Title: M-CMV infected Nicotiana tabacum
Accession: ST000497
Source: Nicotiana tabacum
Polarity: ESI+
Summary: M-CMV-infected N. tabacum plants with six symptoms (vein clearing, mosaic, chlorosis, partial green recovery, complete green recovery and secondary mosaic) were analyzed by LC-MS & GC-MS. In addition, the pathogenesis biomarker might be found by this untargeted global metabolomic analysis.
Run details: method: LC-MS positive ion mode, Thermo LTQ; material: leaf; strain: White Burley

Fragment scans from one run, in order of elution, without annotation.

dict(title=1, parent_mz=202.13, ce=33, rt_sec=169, peaks=[(154.12,52),(155.05,309),(155.98,999),(157.14,29),(182.95,29),(184.00,100),(184.95,164)])

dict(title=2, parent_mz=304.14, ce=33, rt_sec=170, peaks=[(198.96,164),(285.26,31),(286.12,113),(286.77,999)])

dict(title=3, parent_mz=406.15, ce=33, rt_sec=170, peaks=[(175.19,37),(227.03,38),(244.09,123),(245.28,26),(259.20,26),(374.34,999),(375.31,180),(387.35,27),(388.35,21)])

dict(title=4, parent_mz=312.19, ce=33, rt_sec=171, peaks=[(162.94,66),(293.43,36),(294.28,106),(294.97,999)])

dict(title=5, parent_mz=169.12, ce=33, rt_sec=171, peaks=[(109.07,20),(121.97,32),(122.98,27),(137.01,47),(139.98,27),(141.02,326),(150.09,532),(151.10,999),(152.09,754)])

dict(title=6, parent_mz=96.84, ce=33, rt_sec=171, peaks=[(95.96,776),(96.97,999)])

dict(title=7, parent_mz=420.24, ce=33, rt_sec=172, peaks=[(127.02,23),(132.92,51),(144.88,92),(157.08,36),(160.89,26),(162.91,71),(175.05,41),(187.06,42),(198.92,26),(205.09,125),(217.05,138),(223.05,71),(235.12,49),(240.34,32),(241.15,94),(252.95,135),(259.08,435),(270.33,44),(270.99,187),(276.48,35),(277.09,129),(288.21,50),(295.06,999),(385.13,22),(402.54,23),(403.17,27)])

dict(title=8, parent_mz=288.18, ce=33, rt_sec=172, peaks=[(160.89,73),(180.12,67),(217.07,84),(235.17,143),(252.25,119),(252.87,719),(269.65,46),(270.89,999)])

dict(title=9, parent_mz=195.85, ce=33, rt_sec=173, peaks=[(163.11,154),(163.95,999),(177.05,50),(178.06,43),(179.12,24),(181.78,53)])

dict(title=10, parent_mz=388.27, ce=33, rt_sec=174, peaks=[(371.25,999)])

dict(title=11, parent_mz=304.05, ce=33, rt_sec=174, peaks=[(199.08,200),(241.30,37),(285.48,44),(286.10,53),(286.82,999)])

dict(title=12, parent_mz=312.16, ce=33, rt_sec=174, peaks=[(144.86,25),(163.01,79),(294.95,999)])

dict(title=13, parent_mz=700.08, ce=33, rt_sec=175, peaks=[(204.99,80),(235.06,999),(271.27,54),(291.26,148),(295.20,20),(323.13,143),(341.31,894),(358.24,49),(358.97,116),(406.43,37),(518.69,52),(519.52,81),(520.31,69),(520.93,96),(578.44,39),(666.91,22),(667.78,37),(681.57,26)])

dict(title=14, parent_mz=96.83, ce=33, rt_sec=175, peaks=[(68.95,6),(96.84,999)])

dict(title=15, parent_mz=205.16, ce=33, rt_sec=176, peaks=[(149.02,128),(159.06,23),(169.08,104),(170.11,249),(174.07,22),(186.10,594),(187.10,999),(188.12,52)])

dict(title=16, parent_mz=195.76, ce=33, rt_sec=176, peaks=[(163.01,132),(163.95,999),(177.06,47),(178.05,36),(181.62,47)])

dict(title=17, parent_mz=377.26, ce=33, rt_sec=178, peaks=[(243.16,999),(244.19,140),(359.21,161),(360.36,36)])

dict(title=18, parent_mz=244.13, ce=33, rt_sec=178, peaks=[(197.91,999),(199.00,63),(226.80,109)])

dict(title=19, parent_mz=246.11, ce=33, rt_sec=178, peaks=[(199.86,999),(200.98,64),(228.96,102)])

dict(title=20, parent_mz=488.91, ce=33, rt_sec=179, peaks=[(197.84,190),(199.06,24),(199.98,157),(244.07,999),(245.18,182),(245.94,775)])

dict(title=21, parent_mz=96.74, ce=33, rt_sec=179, peaks=[(95.81,850),(96.92,999)])

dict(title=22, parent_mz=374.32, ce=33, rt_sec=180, peaks=[(131.89,59),(185.00,302),(186.25,33),(194.14,28),(212.03,797),(213.11,91),(219.30,29),(242.96,105),(244.05,47),(246.17,59),(253.08,59),(284.28,28),(285.24,53),(288.15,33),(312.37,32),(327.52,87),(328.26,80),(329.13,57),(330.22,29),(331.15,27),(340.87,175),(342.79,999),(348.68,38),(355.34,43),(356.30,332),(357.28,426),(358.71,232),(360.82,680)])

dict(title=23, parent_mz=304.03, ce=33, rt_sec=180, peaks=[(199.10,195),(244.19,23),(267.10,51),(285.14,90),(286.19,188),(286.93,999)])

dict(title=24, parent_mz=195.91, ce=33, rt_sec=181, peaks=[(150.21,35),(163.00,120),(163.92,999),(177.09,53),(177.99,591),(179.05,24),(181.79,43)])

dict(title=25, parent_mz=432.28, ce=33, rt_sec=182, peaks=[(198.12,41),(216.10,80),(234.25,475),(252.01,422),(269.42,97),(270.12,389),(396.11,28),(414.22,66),(415.35,999)])

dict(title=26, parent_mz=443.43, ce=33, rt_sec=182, peaks=[(156.13,309),(157.09,56),(158.00,130),(175.05,612),(176.21,33),(228.19,43),(246.10,25),(253.31,20),(254.32,32),(269.32,43),(271.13,999),(272.23,130),(288.33,84),(312.23,22),(401.45,54),(424.20,27),(425.42,359),(426.54,86)])

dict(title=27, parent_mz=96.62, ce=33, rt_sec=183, peaks=[(69.01,6),(96.84,999)])

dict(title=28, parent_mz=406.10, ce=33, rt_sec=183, peaks=[(151.11,25),(167.20,23),(209.22,579),(227.03,205),(374.26,999),(375.35,117),(389.32,26)])

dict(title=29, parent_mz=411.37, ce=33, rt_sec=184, peaks=[(174.97,49),(185.02,92),(201.14,204),(203.08,764),(204.21,59),(231.11,200),(249.25,579),(250.33,92),(288.35,55),(291.22,79),(321.03,63),(321.90,54),(323.11,47),(327.28,419),(328.19,48),(339.90,64),(351.34,129),(353.09,125),(353.98,98),(355.21,999),(356.27,142),(367.24,57),(368.47,47),(379.37,52),(391.95,69),(393.39,659),(394.35,184),(395.93,53)])

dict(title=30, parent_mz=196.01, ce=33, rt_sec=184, peaks=[(163.13,117),(163.94,999),(177.01,42),(178.05,69),(179.07,28),(181.83,41)])

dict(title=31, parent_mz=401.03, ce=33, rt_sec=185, peaks=[(122.09,37),(174.04,180),(189.97,397),(239.16,81),(251.01,26),(279.10,23),(295.24,24),(343.22,35),(350.95,73),(351.90,999),(382.42,50),(383.36,47),(391.58,21)])

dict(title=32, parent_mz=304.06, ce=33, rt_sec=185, peaks=[(111.03,21),(199.06,183),(285.37,42),(286.02,41),(286.84,999)])

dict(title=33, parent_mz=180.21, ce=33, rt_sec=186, peaks=[(131.89,118),(132.95,705),(134.00,826),(134.93,156),(148.04,41),(151.03,34),(152.22,27),(161.02,71),(162.19,142),(163.06,999),(179.99,29)])

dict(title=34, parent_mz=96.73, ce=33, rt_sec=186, peaks=[(95.85,999),(96.87,983)])

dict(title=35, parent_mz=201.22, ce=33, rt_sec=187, peaks=[(71.86,26),(154.02,49),(168.93,23),(183.08,83),(184.12,999),(185.10,34)])

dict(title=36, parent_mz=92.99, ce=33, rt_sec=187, peaks=[(60.88,267),(74.24,21),(74.94,69),(76.07,19),(92.90,999)])

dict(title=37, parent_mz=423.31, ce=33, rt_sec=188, peaks=[(261.16,999),(262.27,104)])

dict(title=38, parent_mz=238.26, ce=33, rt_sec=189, peaks=[(95.92,343),(97.03,24),(107.89,37),(109.14,25),(109.99,347),(110.96,24),(192.21,60),(202.20,61),(203.25,34),(220.18,999),(221.10,183)])

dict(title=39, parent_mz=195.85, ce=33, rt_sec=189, peaks=[(149.15,32),(163.15,159),(163.94,999),(176.95,52),(178.01,46),(178.99,28),(181.70,64)])

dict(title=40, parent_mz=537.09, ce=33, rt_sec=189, peaks=[(281.08,40),(298.90,20),(301.26,42),(343.28,361),(357.27,234),(375.12,494),(487.43,22),(503.04,26),(505.22,31),(519.16,999),(520.15,28)])

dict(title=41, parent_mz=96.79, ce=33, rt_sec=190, peaks=[(95.86,999),(96.88,940)])

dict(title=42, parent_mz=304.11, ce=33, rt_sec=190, peaks=[(110.99,25),(199.19,191),(285.93,145),(286.96,999)])

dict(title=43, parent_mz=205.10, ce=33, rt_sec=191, peaks=[(148.96,86),(168.99,102),(170.04,271),(174.20,24),(186.09,585),(187.00,999),(187.98,64)])

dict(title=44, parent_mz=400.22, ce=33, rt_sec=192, peaks=[(126.90,41),(145.09,106),(162.86,181),(217.06,53),(220.89,39),(238.20,280),(240.40,24),(241.16,44),(250.32,128),(251.00,467),(258.94,487),(268.00,39),(276.95,154),(295.01,999),(346.81,59),(365.26,28),(381.41,27),(382.55,137),(383.17,73),(384.22,30)])

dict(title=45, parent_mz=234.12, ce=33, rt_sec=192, peaks=[(217.04,999)])

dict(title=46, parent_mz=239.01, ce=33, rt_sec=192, peaks=[(91.00,98),(119.01,46),(122.94,94),(133.03,101),(144.96,59),(163.20,106),(164.29,61),(177.08,49),(178.16,135),(180.15,53),(182.37,62),(191.19,61),(192.16,367),(193.12,72),(194.07,288),(195.05,111),(203.10,111),(206.01,60),(207.15,197),(207.89,76),(209.15,68),(210.76,100),(212.30,56),(220.15,314),(221.10,999),(222.11,246),(224.11,49),(225.06,71)])

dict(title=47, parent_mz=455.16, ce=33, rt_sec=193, peaks=[(239.14,999)])

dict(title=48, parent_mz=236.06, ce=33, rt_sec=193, peaks=[(217.12,37),(218.12,999),(219.07,175)])

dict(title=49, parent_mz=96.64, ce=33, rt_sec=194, peaks=[(68.93,8),(96.93,999)])

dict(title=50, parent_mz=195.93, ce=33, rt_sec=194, peaks=[(163.09,166),(163.93,999),(177.12,91),(178.12,64),(179.09,30),(181.76,47)])

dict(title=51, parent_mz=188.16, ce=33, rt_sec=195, peaks=[(169.97,999)])
